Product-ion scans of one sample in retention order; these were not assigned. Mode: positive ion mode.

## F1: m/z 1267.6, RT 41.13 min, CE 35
-----
423.2 40
423.4 35
441.0 34
458.8 31
581.2 69
598.6 36
598.9 100
599.2 77
604.8 34
616.6 57
616.9 56
767.0 23
779.1 27
810.3 37
811.2 30
811.4 27
872.1 22
940.8 24
1012.4 22
1086.4 29
1103.7 23
1119.5 26
1120.9 57
1121.2 38
1135.7 31
1151.7 29
1179.2 30
1186.9 40
1216.5 27
1220.6 38
1221.3 41
1222.2 64
1223.4 31
1235.2 31
1237.8 24
1246.9 67
-----

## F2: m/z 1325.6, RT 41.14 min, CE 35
-----
421.3 31
438.7 9
439.2 53
457.1 69
474.5 8
512.4 6
579.2 11
596.7 8
597.2 37
606.8 6
614.6 25
615.1 100
615.8 6
632.9 93
650.9 22
705.0 9
722.8 6
782.9 10
810.3 6
812.7 19
813.0 21
854.5 8
855.0 17
880.6 7
881.1 11
898.5 7
944.9 14
1030.7 11
1100.7 7
1145.7 7
1192.8 35
1193.1 45
1222.6 6
1281.0 7
1281.3 7
1282.3 6
-----

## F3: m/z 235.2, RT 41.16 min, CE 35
-----
85.9 100
86.9 5
193.8 1
194.9 1
-----

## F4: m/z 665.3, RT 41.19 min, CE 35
-----
615.0 11
615.3 12
616.1 3
633.0 3
647.1 100
648.1 19
-----

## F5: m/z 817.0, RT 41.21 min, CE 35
-----
242.0 11
244.0 4
307.0 4
307.8 3
339.0 6
340.2 3
343.8 11
345.9 16
347.8 6
348.0 6
425.2 5
437.9 48
438.8 8
439.8 100
440.9 15
441.9 38
442.7 3
443.0 8
443.9 5
455.2 4
455.4 4
456.8 3
457.2 5
457.5 6
459.3 4
531.9 8
533.8 14
534.9 5
535.8 7
619.0 7
621.1 4
654.8 4
703.2 3
797.1 6
797.8 3
798.9 4
-----

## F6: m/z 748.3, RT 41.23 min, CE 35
-----
262.9 7
329.8 6
330.0 6
385.0 5
401.8 5
408.8 5
417.1 100
418.0 7
472.9 5
530.1 6
555.2 5
571.2 6
572.1 7
581.2 5
587.2 7
590.0 9
596.9 5
608.6 5
609.1 14
623.1 12
626.4 9
626.8 5
693.0 5
701.0 6
703.1 6
703.3 5
712.8 5
713.1 8
713.9 5
714.9 5
717.0 5
726.4 5
729.0 17
729.9 15
730.4 7
731.2 10
-----

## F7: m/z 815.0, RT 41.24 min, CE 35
-----
241.9 7
244.1 5
307.0 4
338.7 4
340.9 4
343.9 13
345.9 19
347.9 5
409.1 6
437.9 83
439.0 18
439.9 100
440.9 13
441.9 33
455.1 5
455.4 5
457.4 7
457.6 6
531.9 17
533.6 5
534.0 14
534.9 3
617.0 8
618.9 9
620.9 4
650.8 4
724.9 4
732.1 4
766.4 4
777.9 3
795.1 3
795.4 6
795.9 7
796.2 4
796.9 4
797.0 4
-----

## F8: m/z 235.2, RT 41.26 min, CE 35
-----
85.9 100
86.7 3
86.9 6
194.9 2
-----

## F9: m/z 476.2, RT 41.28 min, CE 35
-----
175.1 100
193.0 17
227.1 2
230.8 2
248.9 3
314.2 4
352.9 2
357.0 3
382.9 1
388.9 1
389.9 2
422.9 4
429.1 2
430.0 1
431.0 6
431.2 6
432.0 15
433.1 2
434.7 2
434.9 2
441.0 19
445.9 1
446.8 1
452.3 1
457.0 3
457.3 2
458.1 3
458.6 1
458.9 2
459.1 2
459.4 1
460.3 1
465.7 1
466.4 2
466.7 1
467.0 1
-----

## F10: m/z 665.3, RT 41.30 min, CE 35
-----
427.1 1
487.2 2
488.2 5
488.5 1
489.0 2
503.3 1
514.7 3
518.9 2
519.1 1
615.1 12
616.1 2
629.0 1
632.8 2
633.1 2
646.0 2
647.1 100
648.1 10
-----

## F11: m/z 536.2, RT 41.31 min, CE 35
-----
251.0 1
281.0 8
287.1 3
325.1 13
342.3 4
342.9 32
355.2 1
409.1 1
409.5 1
427.2 2
437.9 1
438.1 2
439.9 2
449.2 2
483.1 6
489.2 2
489.9 1
491.1 1
491.4 1
493.0 2
494.6 2
498.8 2
499.0 2
501.0 42
502.6 1
503.0 2
504.2 4
505.1 2
509.2 2
509.8 2
515.7 2
517.0 3
518.7 100
519.5 3
519.8 5
525.5 2
-----

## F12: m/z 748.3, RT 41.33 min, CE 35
-----
263.0 5
263.2 5
312.0 6
329.9 14
385.0 8
401.0 3
417.1 100
418.0 8
418.2 8
441.2 5
509.9 4
525.3 3
554.3 6
571.2 3
581.0 11
590.1 3
592.0 3
597.0 6
609.1 16
614.7 3
626.0 5
626.4 4
626.7 3
633.9 4
687.1 3
702.6 3
703.3 3
705.2 3
711.2 3
713.2 3
715.0 3
727.1 3
728.9 8
729.2 5
730.1 3
731.1 9
-----

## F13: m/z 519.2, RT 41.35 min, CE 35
-----
215.1 5
233.0 7
250.9 14
270.0 3
270.8 6
271.0 8
281.0 5
295.0 8
313.0 8
325.1 73
336.8 6
337.0 7
342.9 73
348.6 4
370.7 5
371.0 8
377.2 4
379.1 3
400.8 4
408.9 8
422.8 4
427.0 11
445.6 7
446.2 3
447.4 5
456.9 5
470.9 4
476.7 4
477.8 4
483.0 44
498.1 3
499.9 7
501.0 100
501.9 4
502.2 5
502.6 3
-----

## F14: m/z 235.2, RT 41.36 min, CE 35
-----
85.9 100
87.0 8
194.9 2
-----

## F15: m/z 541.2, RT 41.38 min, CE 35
-----
225.1 4
273.0 6
291.1 11
303.0 9
347.1 5
363.2 4
365.1 100
366.1 19
367.1 21
384.9 4
385.1 4
407.1 14
408.1 4
461.1 8
476.1 4
479.1 56
480.2 12
481.1 11
482.2 4
491.0 9
491.3 7
491.8 4
495.1 6
496.3 3
497.7 7
505.0 6
508.1 91
509.2 29
509.4 27
509.9 14
523.1 21
523.9 5
524.2 6
525.6 13
526.0 3
526.6 6
-----

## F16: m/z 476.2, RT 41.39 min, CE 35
-----
175.0 100
193.0 15
198.0 2
230.9 3
248.9 4
299.0 2
299.2 2
314.1 8
329.0 3
354.9 2
357.0 9
358.0 2
384.0 2
387.7 2
405.1 2
417.0 2
423.0 7
429.8 2
430.0 2
430.9 2
431.1 2
432.0 4
433.8 2
436.8 2
440.2 2
441.0 24
443.0 3
457.0 5
457.7 2
458.1 4
459.1 3
459.8 2
459.9 3
460.7 2
466.4 3
466.8 2
-----

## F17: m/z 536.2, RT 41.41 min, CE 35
-----
250.9 3
281.0 2
325.0 11
326.0 3
342.9 34
343.9 1
381.0 1
427.0 3
438.1 2
440.0 1
478.1 1
483.0 7
488.7 1
491.1 3
491.8 1
501.0 41
516.7 2
516.9 2
517.2 2
518.7 100
519.8 4
-----

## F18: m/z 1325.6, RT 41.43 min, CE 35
-----
421.2 32
439.4 27
457.0 35
457.3 38
615.0 100
615.4 43
632.4 29
632.7 39
632.9 71
633.1 56
810.4 24
813.1 30
855.0 42
939.9 24
944.8 37
1012.6 26
1013.3 29
1014.7 29
1029.2 24
1119.4 26
1133.8 28
1145.1 37
1174.2 34
1192.9 27
1193.1 28
1257.2 25
1259.0 25
1287.4 25
1288.1 26
1289.1 24
1291.8 27
1293.5 26
1296.6 26
1304.7 23
1306.2 25
1307.1 23
-----

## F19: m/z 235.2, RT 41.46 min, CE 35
-----
86.0 100
87.0 5
194.8 2
-----

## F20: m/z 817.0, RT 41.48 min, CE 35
-----
241.9 6
244.0 5
259.8 3
343.9 14
344.9 4
345.7 13
345.9 16
347.9 9
437.9 52
438.9 13
439.8 100
440.9 19
441.8 39
442.8 3
443.9 4
455.3 4
455.5 4
455.7 3
457.1 4
457.5 9
457.8 4
511.7 3
531.9 9
533.8 14
534.0 14
534.9 3
535.8 7
616.9 3
619.0 6
620.3 3
639.2 3
655.0 4
666.9 3
797.1 5
798.2 3
798.5 3
-----

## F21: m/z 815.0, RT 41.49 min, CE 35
-----
242.0 13
244.1 4
259.7 4
341.9 5
343.8 21
344.9 4
345.9 16
347.9 4
437.9 92
438.9 14
439.9 100
440.8 8
441.8 30
455.3 5
455.6 4
456.9 4
457.3 8
457.8 5
531.8 16
533.9 17
616.1 4
616.8 4
617.0 8
619.0 6
702.0 4
738.6 4
739.1 6
761.3 4
769.2 4
777.7 4
779.1 4
781.0 6
795.0 4
796.1 5
796.4 5
797.1 4
-----

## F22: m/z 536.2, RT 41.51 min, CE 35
-----
281.0 8
281.3 4
325.1 20
325.8 3
326.1 3
327.1 3
342.9 45
345.1 3
381.0 5
396.1 4
438.0 5
438.2 6
438.6 10
439.4 3
439.8 5
446.9 4
455.1 4
468.9 3
482.2 4
483.1 11
486.9 6
491.1 6
491.9 5
499.0 5
500.1 5
501.0 47
503.0 5
505.0 4
508.3 4
510.3 4
516.1 3
517.0 12
517.4 6
518.8 100
519.6 10
520.0 10
-----

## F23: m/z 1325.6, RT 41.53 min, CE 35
-----
381.1 35
421.2 48
439.2 64
597.1 37
614.9 38
615.2 100
632.8 61
633.1 86
650.7 41
666.3 42
731.0 63
810.9 51
811.8 34
813.0 34
829.6 38
855.0 38
890.8 35
891.9 38
1012.6 61
1037.1 40
1109.3 35
1113.0 37
1146.0 36
1162.1 39
1164.5 53
1226.8 40
1235.3 46
1278.7 40
1278.8 38
1279.0 62
1282.4 68
1282.9 41
1291.3 42
1292.0 60
1300.4 32
1301.8 42
-----

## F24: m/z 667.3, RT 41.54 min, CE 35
-----
401.0 3
401.2 2
452.2 17
453.2 4
478.1 10
479.2 4
495.9 7
497.1 2
508.2 6
509.2 5
510.1 52
511.0 14
511.2 14
575.0 2
575.2 2
591.1 2
599.0 2
599.2 2
600.1 1
606.8 1
607.1 2
607.9 1
617.1 7
618.1 4
629.9 2
630.3 1
631.0 3
632.3 1
633.1 1
633.4 1
635.2 100
636.1 28
648.0 2
649.0 3
650.0 1
-----

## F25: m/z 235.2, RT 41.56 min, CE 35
-----
85.9 100
86.9 6
194.9 2
-----

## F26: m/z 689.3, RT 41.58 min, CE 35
-----
474.2 1
527.1 2
532.0 1
532.2 1
613.1 2
614.2 1
629.3 1
645.1 1
655.1 2
655.3 1
656.2 2
657.1 100
658.1 41
659.0 2
659.4 2
671.0 2
672.1 1
-----

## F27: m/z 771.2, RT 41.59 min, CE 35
-----
287.0 100
287.8 6
288.0 7
320.7 16
321.0 21
339.0 80
412.9 5
431.0 6
431.1 5
433.0 85
433.7 7
434.0 9
560.1 5
576.9 4
624.9 18
626.0 6
631.1 12
656.0 5
699.2 5
720.8 9
721.3 6
725.0 5
734.1 7
735.0 7
738.0 8
739.1 10
740.8 5
750.5 5
750.9 6
751.2 6
751.6 7
752.0 17
752.9 7
753.3 5
753.7 5
755.4 5
-----

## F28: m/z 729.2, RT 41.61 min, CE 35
-----
338.9 1
538.0 1
540.1 38
541.1 14
555.1 1
565.8 2
566.8 1
570.1 4
570.5 1
571.0 5
572.0 100
573.0 30
573.8 1
574.1 2
581.0 1
581.2 1
635.0 1
637.0 7
637.8 2
638.1 3
660.9 1
669.0 15
669.8 3
670.1 3
680.0 1
694.7 1
695.0 1
696.2 5
697.0 36
698.0 14
704.9 2
709.8 2
710.1 1
710.6 1
711.0 5
712.0 1
-----

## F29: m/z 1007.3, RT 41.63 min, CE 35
-----
341.0 18
588.9 17
631.0 35
692.9 13
705.1 17
722.9 12
826.9 16
827.1 17
940.5 19
940.8 38
941.9 19
953.8 13
959.0 14
960.0 12
961.1 23
961.9 18
962.3 19
963.2 38
963.5 22
964.1 23
964.3 25
964.5 12
969.5 13
969.9 14
970.5 96
970.8 100
971.3 28
971.6 40
972.0 31
980.9 25
987.1 16
987.6 17
987.8 20
989.0 23
989.2 17
990.3 19
-----

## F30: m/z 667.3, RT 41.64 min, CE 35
-----
357.3 1
383.1 1
401.0 3
401.2 3
452.2 19
453.2 8
478.1 12
479.2 4
496.0 9
497.0 2
509.0 2
509.3 3
510.1 62
511.1 16
574.8 1
575.1 1
575.3 1
588.6 1
590.9 2
591.1 4
592.1 2
599.2 2
600.2 1
606.9 1
607.1 2
608.2 2
617.1 13
618.1 4
630.0 1
631.0 4
632.3 1
635.1 100
636.1 35
649.2 5
650.0 1
650.2 1
-----

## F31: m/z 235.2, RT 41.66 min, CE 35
-----
85.9 100
86.9 5
194.9 1
-----

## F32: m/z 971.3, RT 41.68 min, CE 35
-----
353.0 35
365.1 27
383.0 28
495.2 27
499.0 27
559.2 23
569.1 28
600.9 22
630.6 27
630.9 56
631.2 38
687.3 23
688.9 26
689.3 100
690.0 30
692.4 37
692.9 69
715.1 24
749.1 25
775.0 34
793.1 25
809.2 24
810.2 21
841.1 27
842.0 22
887.3 23
905.0 35
905.2 25
923.0 48
925.9 23
935.3 25
940.7 89
941.0 61
951.8 39
952.1 26
953.1 37
-----

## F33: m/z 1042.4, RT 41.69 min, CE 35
-----
484.7 6
489.2 6
502.8 7
662.9 6
664.3 8
681.4 7
684.0 6
702.6 8
751.9 7
791.2 6
792.8 8
795.0 6
796.7 7
824.9 6
826.8 11
867.0 7
867.2 8
879.2 7
881.1 13
905.2 9
951.0 7
955.8 7
980.8 7
981.1 17
993.9 7
995.0 30
996.0 7
999.0 5
999.3 9
1005.8 6
1006.6 15
1007.3 6
1023.0 17
1023.8 18
1024.3 17
1025.0 100
-----

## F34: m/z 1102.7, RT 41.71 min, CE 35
-----
339.0 7
484.8 3
485.2 14
485.9 10
486.2 7
487.1 4
504.0 5
514.2 4
598.3 5
607.3 11
608.1 3
632.2 4
647.1 19
647.4 19
648.3 8
665.2 100
666.2 46
667.4 9
745.2 7
746.2 5
834.2 4
859.3 6
891.1 4
891.3 4
892.2 15
892.7 3
893.2 9
1043.4 36
1044.4 18
1045.2 5
1045.4 7
1057.0 4
1083.4 25
1084.0 7
1084.5 20
1085.2 7
-----

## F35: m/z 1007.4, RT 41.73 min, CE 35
-----
323.2 8
325.1 13
341.1 13
365.1 9
383.1 9
554.2 8
559.2 9
573.0 10
588.8 10
613.0 7
630.9 25
693.1 11
722.9 9
723.9 7
923.0 10
940.3 7
940.7 21
941.0 20
941.5 8
941.7 15
942.0 14
953.1 10
960.7 9
961.0 7
961.2 7
963.3 32
963.8 8
964.5 8
970.2 27
970.8 100
971.6 25
971.9 29
986.1 8
987.3 10
987.6 10
988.0 10
-----

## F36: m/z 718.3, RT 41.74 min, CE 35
-----
209.0 76
210.1 10
223.0 8
263.0 12
312.0 9
329.9 12
369.1 8
384.8 10
387.1 100
388.1 17
416.9 17
417.1 14
543.1 10
543.4 7
551.0 5
567.0 8
578.8 16
579.1 24
580.2 5
596.3 6
668.8 6
670.9 7
673.3 6
674.2 9
684.1 5
685.0 8
686.1 6
686.9 8
687.1 10
698.3 7
698.7 12
699.2 5
700.0 7
700.7 6
701.1 8
706.8 5
-----

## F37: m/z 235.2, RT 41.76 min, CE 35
-----
85.9 100
86.9 5
194.8 1
-----

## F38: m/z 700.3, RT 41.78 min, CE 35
-----
207.1 4
225.0 4
257.0 4
275.0 12
285.0 5
303.0 21
321.0 36
338.8 34
355.7 4
355.9 5
356.8 57
387.0 3
441.3 4
501.1 18
502.7 3
503.0 8
517.3 3
518.5 100
520.5 4
520.9 4
523.0 3
525.0 6
525.2 5
537.1 4
550.0 4
657.4 3
658.8 3
659.1 4
662.9 3
664.0 4
665.1 6
667.0 4
669.0 3
681.0 45
682.0 27
683.0 33
-----

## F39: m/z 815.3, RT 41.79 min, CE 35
-----
241.9 8
243.9 5
244.1 5
307.1 8
307.9 3
339.1 16
341.1 4
341.3 3
343.8 11
344.9 4
345.8 10
350.9 3
351.1 4
368.6 5
369.0 6
429.6 3
437.9 56
438.9 11
439.9 100
440.9 9
441.8 25
455.5 5
457.2 6
457.5 7
471.1 3
489.0 3
531.9 7
533.9 13
535.0 4
616.9 4
619.0 7
784.0 4
795.3 4
795.9 6
796.1 6
797.0 5
-----

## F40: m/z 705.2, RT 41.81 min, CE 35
-----
317.0 2
349.0 18
350.0 5
350.9 1
361.0 2
361.1 1
379.0 10
380.0 2
479.2 10
480.2 2
481.1 5
482.1 1
511.1 1
523.0 3
523.2 3
526.5 2
541.1 100
542.2 21
543.1 8
643.2 19
644.2 7
644.7 3
645.1 12
646.1 2
659.1 2
673.0 3
674.1 1
677.6 2
679.6 1
685.0 2
685.9 2
686.1 1
686.5 2
687.1 7
688.1 3
692.8 1
-----

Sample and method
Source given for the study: Lotus japonicus
MS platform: LTQ-FT (Thermo Fisher Scientific)
This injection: ecotype: MG-20; organism: Lotus japonicus; tissue: stem
Study: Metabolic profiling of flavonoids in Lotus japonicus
